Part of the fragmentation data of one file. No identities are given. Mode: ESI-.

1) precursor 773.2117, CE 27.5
Mass | 96.9588 | 773.2110 | 133.0284 | 165.0547 | 193.0499 | 123.0440 | 175.0392 | 59.0125 | 151.0391 | 107.0491
int | 100.0 | 78.7 | 31.1 | 20.6 | 15.6 | 14.8 | 13.1 | 11.7 | 11.4 | 10.4

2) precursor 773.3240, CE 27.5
Mass | 59.0125 | 71.0125 | 113.0233 | 101.0233 | 583.3123 | 89.0232 | 601.3232 | 643.3340 | 161.0447 | 73.0282
int | 100.0 | 28.8 | 20.3 | 14.6 | 14.3 | 13.8 | 9.1 | 8.9 | 7.7 | 7.6

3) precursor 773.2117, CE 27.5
Mass | 96.9589 | 773.2112 | 151.0390 | 107.0492 | 133.0285 | 123.0441 | 165.0550 | 113.0232 | 79.9560 | 175.0392
int | 100.0 | 63.9 | 12.1 | 10.5 | 10.1 | 8.0 | 6.5 | 5.8 | 5.2 | 3.7

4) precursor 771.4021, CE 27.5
Mass | 667.3907 | 59.0125 | 685.4012 | 71.0125 | 727.4111 | 101.0232 | 113.0232 | 85.0282 | 96.9590 | 668.3952
int | 100.0 | 59.9 | 48.4 | 41.4 | 33.9 | 24.6 | 20.5 | 19.9 | 17.2 | 15.3

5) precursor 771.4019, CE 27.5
Mass | 667.3905 | 59.0125 | 685.4008 | 71.0125 | 101.0232 | 727.4120 | 113.0233 | 85.0283 | 89.0232 | 668.3961
int | 100.0 | 68.0 | 52.6 | 48.2 | 30.0 | 29.4 | 20.0 | 19.3 | 16.4 | 14.7

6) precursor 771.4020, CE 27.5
Mass | 667.3912 | 59.0125 | 685.4013 | 96.9588 | 71.0125 | 727.4129 | 101.0232 | 113.0232 | 85.0281 | 668.3941
int | 100.0 | 66.3 | 56.8 | 45.3 | 40.7 | 26.3 | 25.2 | 20.6 | 17.3 | 14.7

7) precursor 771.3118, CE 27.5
Mass | 96.9589 | 59.0125 | 79.9560 | 78.9578
int | 100.0 | 4.9 | 3.3 | 2.5

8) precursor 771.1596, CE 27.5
Mass | 96.9588 | 339.0541 | 678.5038
int | 100.0 | 3.6 | 2.0

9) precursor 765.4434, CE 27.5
Mass | 765.4432 | 71.0125 | 59.0125 | 75.0075 | 99.0076 | 85.0283 | 89.0232 | 113.0234 | 87.0076 | 95.0126
int | 100.0 | 26.7 | 21.0 | 16.1 | 15.0 | 13.7 | 12.0 | 10.7 | 3.4 | 3.2

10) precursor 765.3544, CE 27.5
Mass | 307.1915 | 289.1807 | 397.1351 | 59.0125 | 415.1458 | 71.0124 | 209.1175 | 96.9588 | 89.0231 | 101.0233
int | 100.0 | 81.9 | 62.4 | 50.4 | 47.6 | 34.0 | 33.6 | 32.6 | 32.2 | 23.0

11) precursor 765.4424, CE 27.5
Mass | 277.2171 | 209.1177 | 59.0125 | 80.9639 | 278.2206 | 253.0923 | 191.1068 | 235.0820 | 71.0125 | 210.1214
int | 100.0 | 56.0 | 15.5 | 11.2 | 10.3 | 8.9 | 5.2 | 5.2 | 4.3 | 3.4

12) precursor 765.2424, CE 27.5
Mass | 96.9588 | 341.0695 | 87.0074 | 79.9560 | 173.0961 | 98.9546 | 523.2326 | 177.0548 | 162.0314 | 765.2357
int | 100.0 | 23.4 | 13.2 | 4.3 | 3.9 | 3.5 | 3.5 | 3.4 | 3.3 | 2.5

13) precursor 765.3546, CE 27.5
Mass | 88.9867 | 89.0231 | 60.9917 | 88.0027 | 87.0075 | 148.9088 | 397.1346 | 277.2167 | 103.9187 | 71.0125
int | 100.0 | 48.7 | 19.5 | 8.6 | 8.0 | 4.3 | 3.9 | 2.7 | 2.4 | 2.3

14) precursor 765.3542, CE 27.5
Mass | 88.9868 | 89.0231 | 60.9918 | 88.0027 | 87.0076 | 148.9090 | 277.2175 | 483.0427 | 103.9192 | 729.2792
int | 100.0 | 35.7 | 17.8 | 7.0 | 6.3 | 5.2 | 3.1 | 3.1 | 2.9 | 2.8

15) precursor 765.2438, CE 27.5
Mass | 96.9589 | 341.0699 | 87.0075 | 98.9547 | 79.9561 | 173.0964 | 523.2336 | 765.2384 | 685.2852 | 162.0312
int | 100.0 | 22.9 | 12.0 | 3.8 | 3.7 | 3.7 | 3.6 | 2.9 | 2.7 | 2.2

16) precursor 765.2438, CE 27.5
Mass | 96.9589 | 341.0699 | 87.0075 | 98.9547 | 79.9561 | 173.0964 | 523.2336 | 765.2384 | 685.2852 | 162.0312
int | 100.0 | 22.9 | 12.0 | 3.8 | 3.7 | 3.7 | 3.6 | 2.9 | 2.7 | 2.2

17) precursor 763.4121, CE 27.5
Mass | 397.1350 | 305.2485 | 59.0125 | 415.1453 | 71.0125 | 89.0232 | 101.0232 | 113.0232 | 235.0823 | 125.0231
int | 100.0 | 79.7 | 33.0 | 32.9 | 30.3 | 22.0 | 21.5 | 11.5 | 11.5 | 7.9

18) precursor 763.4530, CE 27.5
Mass | 277.2169 | 445.2357 | 78.9577 | 278.2205 | 110.9841 | 446.2389 | 185.0211 | 763.4572 | 167.0106
int | 100.0 | 50.7 | 10.2 | 6.3 | 5.7 | 3.9 | 3.2 | 3.0 | 2.1

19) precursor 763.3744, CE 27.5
Mass | 87.0075 | 88.0027 | 397.1349
int | 100.0 | 12.7 | 2.8

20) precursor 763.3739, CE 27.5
Mass | 87.0075 | 88.0027
int | 100.0 | 7.2

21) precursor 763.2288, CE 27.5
Mass | 96.9588 | 339.0540 | 763.2227 | 243.1020 | 521.2140 | 98.9547 | 601.1714 | 79.9560 | 87.0074 | 340.0580
int | 100.0 | 29.5 | 9.9 | 7.1 | 5.6 | 4.0 | 4.0 | 3.1 | 2.8 | 2.7

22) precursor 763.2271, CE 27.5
Mass | 96.9588 | 339.0539 | 79.9560
int | 100.0 | 2.8 | 2.3

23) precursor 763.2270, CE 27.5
Mass | 96.9588 | 79.9560
int | 100.0 | 2.3

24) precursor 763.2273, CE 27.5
Mass | 96.9588 | 763.2271 | 79.9560 | 259.0973 | 339.0537 | 601.1745
int | 100.0 | 5.8 | 3.8 | 2.9 | 2.7 | 2.6

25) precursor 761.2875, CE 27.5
Mass | 551.2137 | 599.2334 | 165.0184 | 180.0420 | 195.0659 | 225.0767 | 179.0339 | 373.1493 | 71.0126 | 101.0230
int | 100.0 | 94.2 | 93.4 | 61.8 | 56.6 | 37.8 | 28.1 | 25.0 | 23.8 | 20.4

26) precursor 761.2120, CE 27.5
Mass | 96.9589 | 599.1588 | 259.0126 | 761.2112 | 337.0385 | 257.0815 | 213.0914 | 195.0810 | 519.2018 | 138.9697
int | 100.0 | 22.8 | 20.1 | 20.1 | 18.4 | 8.6 | 7.7 | 7.1 | 7.1 | 6.2

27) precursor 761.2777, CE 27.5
Mass | 245.0929 | 203.0820 | 74.0235 | 59.0125 | 153.0912 | 427.1968 | 116.0492 | 205.1221 | 116.0344 | 223.1338
int | 100.0 | 49.1 | 48.9 | 46.7 | 35.9 | 24.6 | 16.5 | 14.0 | 13.0 | 13.0

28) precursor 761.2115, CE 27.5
Mass | 96.9589 | 195.0808 | 761.2118 | 259.0127 | 519.2017 | 213.0913 | 257.0816 | 599.1576 | 337.0383 | 59.0125
int | 100.0 | 49.6 | 41.1 | 19.3 | 17.7 | 17.3 | 16.6 | 15.9 | 10.1 | 7.6

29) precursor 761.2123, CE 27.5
Mass | 96.9589 | 761.2115 | 259.0129 | 519.2021 | 215.1073 | 217.1230 | 195.0811 | 681.2551 | 213.0916 | 599.1565
int | 100.0 | 27.7 | 17.4 | 13.3 | 10.6 | 10.4 | 8.8 | 8.5 | 6.1 | 5.2

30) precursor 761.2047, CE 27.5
Mass | 96.9589 | 59.0125 | 230.0666 | 71.0125 | 147.0441 | 203.0554 | 161.0445 | 68.0129 | 276.0876 | 110.0236
int | 100.0 | 89.7 | 45.7 | 18.5 | 16.0 | 15.2 | 13.0 | 12.8 | 12.4 | 10.7

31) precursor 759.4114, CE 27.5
Mass | 209.1174 | 759.4015 | 277.2176 | 80.9639 | 78.9579 | 225.0075 | 152.9955 | 94.9797 | 533.2330 | 71.0125
int | 100.0 | 96.2 | 57.5 | 52.7 | 31.1 | 19.7 | 18.3 | 17.4 | 15.9 | 15.6

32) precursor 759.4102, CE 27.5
Mass | 277.2175 | 80.9640 | 209.1170 | 71.0125 | 225.0068 | 279.2321 | 59.0125 | 78.9578 | 152.9848 | 164.9852
int | 100.0 | 75.0 | 66.7 | 32.2 | 31.6 | 21.0 | 20.6 | 15.3 | 14.8 | 13.7

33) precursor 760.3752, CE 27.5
Mass | 82.9528 | 83.0238 | 84.0078 | 84.9499 | 397.1348 | 277.2171 | 59.0125 | 415.1466 | 71.0125 | 89.0231
int | 100.0 | 54.7 | 50.8 | 38.7 | 27.6 | 20.9 | 9.8 | 8.9 | 8.8 | 7.5

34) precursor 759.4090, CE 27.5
Mass | 277.2171 | 209.1175 | 759.4035 | 227.1285 | 278.2199 | 80.9641 | 235.0824 | 253.0928 | 71.0126 | 59.0125
int | 100.0 | 66.5 | 26.7 | 21.3 | 12.2 | 10.2 | 9.3 | 8.5 | 5.4 | 3.7

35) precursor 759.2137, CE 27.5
Mass | 123.0440 | 209.0450 | 167.0341 | 293.0666 | 269.0664 | 122.0362 | 175.0392 | 239.0557 | 149.0234 | 121.0284
int | 100.0 | 27.6 | 26.6 | 18.9 | 10.5 | 9.9 | 9.6 | 9.5 | 7.0 | 6.9

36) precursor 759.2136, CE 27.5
Mass | 123.0441 | 209.0450 | 167.0341 | 269.0667 | 239.0558 | 122.0363 | 293.0668 | 175.0392 | 149.0235 | 121.0285
int | 100.0 | 32.1 | 22.4 | 14.5 | 12.0 | 10.0 | 8.4 | 8.3 | 7.3 | 5.4

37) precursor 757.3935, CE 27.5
Mass | 757.3884 | 277.2166 | 225.1125 | 461.2025 | 207.1021 | 80.9639 | 59.0123 | 78.9576 | 721.4110 | 83.9726
int | 100.0 | 75.2 | 62.4 | 43.4 | 28.3 | 24.8 | 23.0 | 22.4 | 16.2 | 14.2

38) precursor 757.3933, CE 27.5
Mass | 277.2171 | 757.3922 | 75.0073 | 225.1129 | 721.4167 | 59.0125 | 80.9639 | 78.9579 | 207.1017 | 118.9905
int | 100.0 | 81.9 | 66.2 | 43.1 | 35.0 | 25.8 | 24.3 | 22.9 | 17.0 | 12.0

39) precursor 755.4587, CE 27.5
Mass | 277.2173 | 209.1177 | 227.1283 | 253.0934 | 278.2215 | 235.0820 | 59.0125 | 210.1208 | 101.0233 | 259.1550
int | 100.0 | 72.4 | 11.4 | 8.3 | 8.3 | 6.4 | 4.1 | 4.1 | 3.2 | 3.1

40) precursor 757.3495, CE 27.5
Mass | 397.1348 | 277.2171 | 697.3291 | 80.9155 | 437.1240 | 59.0125 | 71.0125 | 419.1093 | 359.2202 | 101.0231
int | 100.0 | 84.8 | 79.5 | 73.5 | 49.8 | 46.5 | 44.4 | 36.5 | 32.3 | 24.8

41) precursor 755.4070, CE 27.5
Mass | 651.3956 | 59.0125 | 669.4062 | 71.0125 | 711.4177 | 101.0232 | 85.0282 | 113.0232 | 652.3996 | 89.0232
int | 100.0 | 65.1 | 62.4 | 47.4 | 26.5 | 26.0 | 23.4 | 22.3 | 16.8 | 14.6

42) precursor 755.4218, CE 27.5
Mass | 169.1225 | 277.2172 | 171.1015 | 59.0125 | 709.4149 | 727.4304 | 405.2123 | 278.2208 | 170.1257 | 253.0933
int | 100.0 | 69.7 | 27.4 | 19.6 | 15.6 | 10.8 | 8.7 | 6.4 | 5.8 | 5.8

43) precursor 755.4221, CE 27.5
Mass | 277.2171 | 169.1226 | 171.1018 | 709.4172 | 59.0125 | 727.4224 | 253.0924 | 278.2206 | 78.9577 | 513.3060
int | 100.0 | 51.2 | 15.3 | 12.6 | 12.3 | 7.0 | 6.9 | 6.2 | 4.8 | 4.4

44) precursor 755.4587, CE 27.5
Mass | 199.1333 | 277.2172 | 253.0927 | 59.0125 | 459.3474 | 181.1225 | 278.2212 | 200.1367 | 71.0125 | 169.1225
int | 100.0 | 63.6 | 16.4 | 12.1 | 9.9 | 9.8 | 6.0 | 4.8 | 2.6 | 2.4

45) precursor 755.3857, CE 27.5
Mass | 59.0125 | 711.3954 | 489.3218 | 163.0755 | 150.0676 | 712.3986 | 73.0282 | 71.0125 | 176.0831 | 428.2912
int | 100.0 | 84.9 | 73.4 | 27.8 | 27.7 | 17.5 | 16.3 | 12.5 | 11.7 | 11.3

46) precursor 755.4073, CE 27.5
Mass | 651.3958 | 59.0125 | 669.4072 | 71.0125 | 101.0232 | 711.4172 | 85.0282 | 96.9589 | 113.0233 | 652.3998
int | 100.0 | 86.8 | 65.5 | 55.9 | 34.2 | 28.1 | 26.6 | 22.9 | 21.9 | 15.6

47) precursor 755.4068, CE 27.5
Mass | 651.3954 | 59.0125 | 669.4061 | 71.0125 | 101.0232 | 711.4174 | 85.0282 | 113.0232 | 652.3995 | 507.3534
int | 100.0 | 74.2 | 65.5 | 41.8 | 32.7 | 23.1 | 22.5 | 21.0 | 15.4 | 12.0

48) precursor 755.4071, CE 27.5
Mass | 651.3956 | 59.0125 | 669.4061 | 71.0125 | 101.0232 | 85.0282 | 711.4171 | 113.0232 | 652.3995 | 73.0281
int | 100.0 | 66.5 | 62.7 | 43.2 | 28.0 | 21.9 | 19.8 | 18.1 | 15.4 | 10.7

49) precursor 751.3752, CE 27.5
Mass | 397.1348 | 293.2120 | 415.1454 | 59.0125 | 71.0125 | 89.0231 | 101.0231 | 275.2010 | 171.1016 | 113.0233
int | 100.0 | 88.6 | 49.5 | 43.0 | 38.7 | 28.9 | 27.1 | 18.2 | 16.1 | 15.6

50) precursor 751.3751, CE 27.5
Mass | 397.1345 | 293.2120 | 59.0125 | 415.1450 | 71.0125 | 101.0231 | 89.0231 | 275.2012 | 235.1697 | 113.0234
int | 100.0 | 91.7 | 48.7 | 44.8 | 35.8 | 32.0 | 30.6 | 20.2 | 20.0 | 11.6

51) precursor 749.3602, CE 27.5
Mass | 291.1965 | 397.1348 | 59.0125 | 415.1453 | 71.0125 | 89.0231 | 101.0232 | 71.0489 | 113.0234 | 97.0647
int | 100.0 | 51.5 | 29.3 | 24.6 | 22.0 | 19.7 | 17.8 | 15.5 | 8.4 | 6.3

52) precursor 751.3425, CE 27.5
Mass | 96.9589 | 79.9561 | 78.9577
int | 100.0 | 2.6 | 2.2

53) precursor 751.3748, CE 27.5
Mass | 75.0074 | 397.1349 | 277.2170 | 72.9918 | 415.1453
int | 100.0 | 6.5 | 3.3 | 3.2 | 2.1

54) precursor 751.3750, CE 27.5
Mass | 75.0074 | 397.1342 | 72.9918 | 277.2166
int | 100.0 | 6.0 | 3.8 | 3.1

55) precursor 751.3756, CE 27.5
Mass | 293.2119 | 397.1351 | 59.0125 | 275.2019 | 415.1454 | 235.1693 | 71.0126 | 89.0231 | 96.9587 | 101.0231
int | 100.0 | 79.2 | 46.6 | 44.9 | 38.4 | 37.4 | 35.3 | 23.7 | 22.9 | 22.8

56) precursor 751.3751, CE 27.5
Mass | 293.2120 | 59.0125 | 415.1456 | 397.1357 | 61.9870 | 71.0125 | 89.0232 | 101.0232 | 69.8803 | 294.2175
int | 100.0 | 32.4 | 32.3 | 28.8 | 26.0 | 21.9 | 15.2 | 14.5 | 11.6 | 10.9

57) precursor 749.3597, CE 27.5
Mass | 291.1965 | 397.1349 | 415.1460 | 165.1275 | 59.0125 | 71.0125 | 89.0233 | 101.0231 | 96.9588 | 247.2063
int | 100.0 | 47.1 | 23.9 | 19.6 | 19.3 | 17.5 | 13.5 | 12.4 | 9.7 | 8.1

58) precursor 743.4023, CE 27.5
Mass | 261.1129 | 78.9577 | 217.1228 | 152.9950 | 59.0124 | 281.2484 | 111.0441 | 295.2270 | 279.2330 | 277.2170
int | 100.0 | 99.8 | 71.3 | 50.6 | 25.8 | 22.6 | 19.7 | 19.1 | 18.1 | 17.3

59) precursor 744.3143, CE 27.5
Mass | 119.0492 | 582.2607 | 342.1457 | 145.0285 | 462.2032 | 150.0313 | 165.0548 | 195.0656 | 535.1976 | 583.2772
int | 100.0 | 59.6 | 19.0 | 18.1 | 17.9 | 12.8 | 12.8 | 8.6 | 7.5 | 7.4

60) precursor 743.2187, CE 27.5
Mass | 175.0391 | 253.0713 | 193.0498 | 151.0391 | 165.0547 | 223.0607 | 133.0284 | 107.0492 | 205.0503 | 106.0411
int | 100.0 | 38.1 | 34.8 | 32.4 | 27.8 | 25.6 | 25.4 | 13.4 | 11.2 | 9.7

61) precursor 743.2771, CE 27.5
Mass | 491.1917 | 503.1917 | 59.0125 | 521.2032 | 71.0126 | 89.0231 | 492.1921 | 162.0314 | 96.9589 | 113.0232
int | 100.0 | 66.5 | 46.7 | 40.7 | 32.3 | 24.5 | 14.4 | 14.2 | 13.5 | 13.5

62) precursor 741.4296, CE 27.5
Mass | 397.1348 | 78.9577 | 283.2641 | 152.9949 | 741.4351 | 415.1457 | 59.0125 | 71.0125 | 89.0231 | 101.0232
int | 100.0 | 70.0 | 64.1 | 36.0 | 33.5 | 29.4 | 29.0 | 23.3 | 21.5 | 18.3

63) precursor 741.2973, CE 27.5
Mass | 59.0125 | 71.0125 | 269.1027 | 101.0232 | 161.0446 | 311.1131 | 85.0282 | 113.0233 | 89.0231 | 73.0282
int | 100.0 | 12.4 | 10.4 | 10.2 | 6.1 | 5.6 | 5.5 | 5.3 | 4.4 | 3.5

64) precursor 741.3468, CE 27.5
Mass | 209.1175 | 227.1281 | 741.3482 | 59.0125 | 445.2075 | 96.9589 | 253.0928 | 71.0124 | 210.1206 | 89.0233
int | 100.0 | 26.7 | 20.1 | 18.7 | 9.3 | 8.9 | 6.1 | 5.8 | 5.2 | 5.1

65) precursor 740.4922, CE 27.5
Mass | 61.9870 | 680.5050 | 679.5024 | 59.0125 | 83.0490 | 678.4984
int | 100.0 | 14.6 | 10.2 | 3.7 | 2.3 | 2.1

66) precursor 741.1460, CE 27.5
Mass | 121.0284 | 165.0184 | 59.0125 | 357.0613 | 141.0161 | 209.1177 | 741.1456 | 210.1209 | 181.0652 | 122.0318
int | 100.0 | 75.8 | 13.9 | 11.3 | 8.1 | 7.3 | 4.2 | 3.3 | 3.2 | 3.0

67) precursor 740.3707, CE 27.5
Mass | 61.9870 | 59.0125
int | 100.0 | 2.5

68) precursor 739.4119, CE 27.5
Mass | 635.4009 | 59.0125 | 653.4111 | 71.0125 | 101.0231 | 85.0282 | 113.0232 | 695.4224 | 636.4056 | 73.0281
int | 100.0 | 75.0 | 73.0 | 46.9 | 31.0 | 26.8 | 23.6 | 18.7 | 13.0 | 12.5

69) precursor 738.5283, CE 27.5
Mass | 243.1961 | 59.0125 | 255.2325 | 480.3091 | 244.1995 | 78.9577 | 277.2169 | 279.2331 | 481.3107 | 152.9946
int | 100.0 | 67.1 | 17.2 | 15.4 | 6.3 | 4.3 | 3.5 | 2.8 | 2.1 | 2.0

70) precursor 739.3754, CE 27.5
Mass | 59.0125 | 277.1656 | 213.1489 | 101.0232 | 71.0125 | 85.0282 | 113.0234 | 96.9588 | 319.1762 | 73.0282
int | 100.0 | 11.7 | 9.8 | 7.3 | 7.2 | 4.6 | 4.2 | 3.9 | 3.8 | 3.0

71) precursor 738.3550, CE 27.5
Mass | 61.9870
int | 100.0

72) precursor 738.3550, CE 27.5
Mass | 61.9870
int | 100.0

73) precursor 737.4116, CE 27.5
Mass | 737.4109 | 197.1176 | 277.2171 | 59.0126 | 179.1068 | 71.0125 | 241.1077 | 78.9578 | 198.1208 | 253.0926
int | 100.0 | 98.6 | 34.0 | 9.8 | 8.5 | 6.9 | 6.0 | 5.4 | 4.7 | 4.6

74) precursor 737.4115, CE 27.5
Mass | 737.4110 | 277.2171 | 197.1176 | 179.1068 | 59.0125 | 71.0126 | 69.0333 | 278.2203 | 101.0232 | 161.0963
int | 100.0 | 69.0 | 56.5 | 10.4 | 8.1 | 6.8 | 6.6 | 6.3 | 5.6 | 5.1

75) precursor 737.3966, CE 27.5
Mass | 633.3850 | 59.0125 | 651.3957 | 71.0125 | 101.0232 | 113.0232 | 85.0281 | 89.0231 | 693.4058 | 634.3885
int | 100.0 | 94.3 | 83.7 | 67.7 | 35.6 | 30.7 | 28.0 | 24.2 | 23.4 | 14.4

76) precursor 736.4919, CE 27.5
Mass | 279.2332 | 277.2169 | 736.4916 | 71.0634 | 152.9947 | 78.9577 | 434.2903 | 643.2604 | 599.2544 | 225.0666
int | 100.0 | 84.7 | 47.2 | 20.1 | 18.3 | 16.6 | 11.7 | 10.3 | 9.7 | 9.6

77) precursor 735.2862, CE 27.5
Mass | 311.1130 | 261.1130 | 217.1230 | 249.1132 | 277.1078 | 135.0805 | 111.0439 | 96.9590 | 57.0332 | 81.0332
int | 100.0 | 62.7 | 53.7 | 45.1 | 32.1 | 31.6 | 22.9 | 19.1 | 18.1 | 17.4

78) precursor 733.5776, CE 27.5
Mass | 455.3528 | 456.3556 | 80.9639 | 277.2174
int | 100.0 | 12.4 | 7.6 | 4.9

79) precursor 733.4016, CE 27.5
Mass | 375.2021 | 59.0125 | 213.1490 | 71.0125 | 101.0232 | 89.0231 | 195.1382 | 113.0232 | 357.1919 | 85.0282
int | 100.0 | 29.1 | 25.7 | 24.1 | 19.8 | 16.0 | 13.5 | 11.5 | 10.4 | 6.8

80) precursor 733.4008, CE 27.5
Mass | 213.1490 | 341.1086 | 195.1383 | 87.0075 | 71.0125 | 59.0125 | 89.0231 | 409.2957 | 183.1382 | 101.0232
int | 100.0 | 39.7 | 21.7 | 21.0 | 20.1 | 18.0 | 16.8 | 16.6 | 14.3 | 12.9

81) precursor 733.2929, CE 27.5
Mass | 59.0125 | 71.0126 | 543.2811 | 113.0233 | 101.0233 | 96.9589 | 89.0232 | 73.0282 | 270.0897 | 301.1078
int | 100.0 | 44.7 | 39.0 | 33.7 | 25.5 | 23.0 | 21.8 | 17.0 | 14.2 | 13.5

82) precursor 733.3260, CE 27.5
Mass | 96.9588 | 98.9546 | 116.9274 | 733.3249 | 115.9195 | 98.9629 | 99.9246 | 79.9560 | 97.9581
int | 100.0 | 37.5 | 24.1 | 14.1 | 9.3 | 6.0 | 6.0 | 3.1 | 2.9

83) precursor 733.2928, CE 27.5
Mass | 59.0125 | 543.2810 | 71.0126 | 525.2706 | 113.0234 | 561.2917 | 85.0282 | 101.0233 | 603.3017 | 96.9589
int | 100.0 | 59.0 | 29.8 | 21.1 | 21.0 | 20.1 | 16.8 | 13.8 | 13.1 | 12.9

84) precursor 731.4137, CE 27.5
Mass | 61.9870 | 277.2182 | 171.1019 | 278.2207
int | 100.0 | 3.6 | 3.0 | 2.2

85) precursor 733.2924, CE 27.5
Mass | 59.0125 | 543.2805 | 71.0125 | 113.0233 | 101.0232 | 89.0231 | 561.2908 | 85.0282 | 603.3032 | 96.9589
int | 100.0 | 39.7 | 38.2 | 27.2 | 17.8 | 16.3 | 14.1 | 12.7 | 10.3 | 9.4

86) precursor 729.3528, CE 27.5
Mass | 96.9589 | 631.3854 | 79.9560
int | 100.0 | 5.2 | 2.7

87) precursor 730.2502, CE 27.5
Mass | 568.1966 | 143.0452 | 128.0343 | 306.0765 | 74.0234 | 272.0887 | 730.2490 | 254.0780 | 179.0455 | 99.0552
int | 100.0 | 67.6 | 60.2 | 46.1 | 23.2 | 21.7 | 20.9 | 19.7 | 18.6 | 17.3

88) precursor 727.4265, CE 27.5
Mass | 171.1017 | 727.4271 | 59.0125 | 277.2170 | 169.1224 | 709.4205 | 71.0126 | 213.1121 | 101.0233 | 172.1047
int | 100.0 | 98.3 | 42.9 | 39.4 | 34.7 | 6.7 | 6.0 | 6.0 | 5.1 | 5.1

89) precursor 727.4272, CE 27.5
Mass | 171.1017 | 277.2171 | 59.0125 | 253.0926 | 278.2203 | 172.1051 | 407.1920
int | 100.0 | 48.7 | 15.9 | 6.6 | 4.8 | 3.7 | 2.3

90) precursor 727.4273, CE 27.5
Mass | 277.2171 | 171.1018 | 59.0125 | 278.2206 | 253.0924 | 235.0816 | 172.1053 | 71.0125
int | 100.0 | 82.0 | 20.0 | 8.1 | 7.2 | 3.6 | 3.4 | 2.1

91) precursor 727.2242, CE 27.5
Mass | 151.0390 | 159.0441 | 107.0490 | 189.0548 | 217.0501 | 113.0231 | 117.0334 | 135.0440 | 149.0596 | 145.0647
int | 100.0 | 91.1 | 32.5 | 29.9 | 22.4 | 17.2 | 16.4 | 15.9 | 15.8 | 10.7

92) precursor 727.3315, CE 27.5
Mass | 59.0125 | 293.2119 | 397.1347 | 727.3273 | 415.1443 | 275.2019 | 71.0126 | 96.9587 | 235.1701 | 89.0231
int | 100.0 | 95.1 | 93.0 | 68.2 | 47.3 | 32.6 | 27.0 | 22.8 | 18.7 | 17.1

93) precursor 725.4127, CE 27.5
Mass | 725.4114 | 277.2172 | 185.1175 | 152.9950 | 278.2209 | 171.1018 | 209.1179 | 59.0125 | 78.9576 | 253.0925
int | 100.0 | 96.2 | 72.4 | 14.2 | 14.1 | 13.4 | 12.6 | 10.1 | 9.8 | 8.8

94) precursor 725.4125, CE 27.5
Mass | 185.1176 | 725.4112 | 277.2171 | 171.1020 | 59.0125 | 78.9577 | 152.9948 | 71.0126 | 209.1180 | 186.1216
int | 100.0 | 62.0 | 30.1 | 9.8 | 8.8 | 8.6 | 7.5 | 6.9 | 5.5 | 5.4

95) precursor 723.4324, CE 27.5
Mass | 209.1176 | 277.2171 | 227.1283 | 253.0925 | 210.1209 | 278.2205 | 83.0490 | 59.0125 | 163.1120 | 101.0231
int | 100.0 | 49.3 | 10.7 | 7.8 | 5.4 | 4.7 | 4.3 | 4.1 | 3.2 | 2.3

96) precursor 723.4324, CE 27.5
Mass | 209.1176 | 277.2171 | 227.1283 | 253.0925 | 278.2205 | 210.1210 | 83.0490 | 59.0125 | 163.1119 | 71.0125
int | 100.0 | 75.2 | 10.3 | 9.1 | 6.7 | 6.0 | 4.2 | 4.0 | 3.9 | 3.1

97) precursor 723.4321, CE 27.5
Mass | 277.2170 | 209.1176 | 278.2205 | 253.0926 | 227.1285 | 59.0125 | 210.1211 | 235.0818 | 71.0125 | 83.0489
int | 100.0 | 86.1 | 8.7 | 7.7 | 6.9 | 5.9 | 4.7 | 4.1 | 4.0 | 4.0

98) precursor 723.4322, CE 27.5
Mass | 277.2170 | 209.1176 | 253.0925 | 227.1283 | 278.2204 | 210.1209 | 235.0818 | 59.0125 | 83.0489 | 71.0126
int | 100.0 | 86.9 | 9.8 | 9.6 | 9.5 | 5.7 | 5.6 | 4.7 | 4.2 | 3.8

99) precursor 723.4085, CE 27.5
Mass | 209.1177 | 487.1949 | 723.4085 | 152.9949 | 78.9578 | 253.2171 | 227.1286 | 277.2177 | 455.1687 | 163.1122
int | 100.0 | 61.9 | 46.4 | 41.4 | 28.7 | 18.6 | 10.6 | 8.4 | 8.1 | 7.3

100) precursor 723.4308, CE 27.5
Mass | 209.1176 | 277.2170 | 59.0125 | 227.1283 | 253.0926 | 210.1212 | 83.0489 | 278.2206 | 163.1120 | 71.0125
int | 100.0 | 47.8 | 10.0 | 9.1 | 7.6 | 6.2 | 5.1 | 5.0 | 3.7 | 2.8

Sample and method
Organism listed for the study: Taraxacum mongolicum
Instrument: Q Exactive
Project: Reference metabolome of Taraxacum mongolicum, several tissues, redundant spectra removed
